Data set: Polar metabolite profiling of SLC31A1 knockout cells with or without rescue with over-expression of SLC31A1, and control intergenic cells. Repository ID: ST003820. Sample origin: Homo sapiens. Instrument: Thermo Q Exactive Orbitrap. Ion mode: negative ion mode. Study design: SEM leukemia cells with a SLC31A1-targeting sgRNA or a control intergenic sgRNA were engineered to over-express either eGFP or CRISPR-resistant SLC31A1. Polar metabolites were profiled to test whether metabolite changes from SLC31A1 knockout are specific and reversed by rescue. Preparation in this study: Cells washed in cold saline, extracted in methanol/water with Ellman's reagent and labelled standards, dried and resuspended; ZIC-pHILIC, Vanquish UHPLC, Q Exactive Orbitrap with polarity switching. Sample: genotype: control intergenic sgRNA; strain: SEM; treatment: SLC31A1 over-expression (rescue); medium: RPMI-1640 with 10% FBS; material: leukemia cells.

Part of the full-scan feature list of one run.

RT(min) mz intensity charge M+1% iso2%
12.45 365.994 2.6e5 - - -
12.47 504.948 3.9e5 - - -
12.48 249.025 1.5e6 1 9 -
12.48 98.967 4.7e5 - - -
12.48 321.046 3.4e5 - - -
12.50 494.891 1.4e6 1 28 -
12.50 252.468 2.9e5 - - -
12.50 96.977 9.3e5 - - -
12.50 248.041 7.6e5 1 7 -
12.50 233.030 3.4e5 - - -
12.50 197.974 3.0e5 - - -
12.50 143.916 3.0e5 - - -
12.50 198.004 2.7e5 - - -
12.53 215.020 1.2e6 1 8 -
12.53 153.990 5.4e5 - - -
12.53 428.933 2.6e5 - - -
12.56 337.042 2.1e6 - - -
12.56 790.938 7.0e5 - - -
12.56 137.036 5.7e5 - - -
12.56 289.029 2.9e5 1 26 -
12.61 273.883 1.8e6 - - -
12.61 80.965 1.3e6 - - -
12.61 350.861 1.0e6 - - -
12.61 274.881 7.3e5 - - -
12.61 304.079 7.2e5 - - -
12.61 226.018 3.4e5 - - -
12.61 96.985 3.1e5 - - -
12.64 270.889 4.8e5 - - -
12.64 232.925 4.1e5 - - -
12.64 216.992 2.7e5 - - -
12.67 153.991 8.0e5 - - -
12.67 297.883 2.7e5 - - -
12.69 76.970 2.3e6 - - -
12.69 298.913 9.3e5 1 12 7
12.69 197.995 8.8e5 - - -
12.69 299.908 3.5e5 1 18 -
12.69 277.020 2.6e5 - - -
12.72 195.906 2.2e6 1 9 -
12.72 152.989 1.6e6 - - -
12.72 96.977 9.1e5 - - -
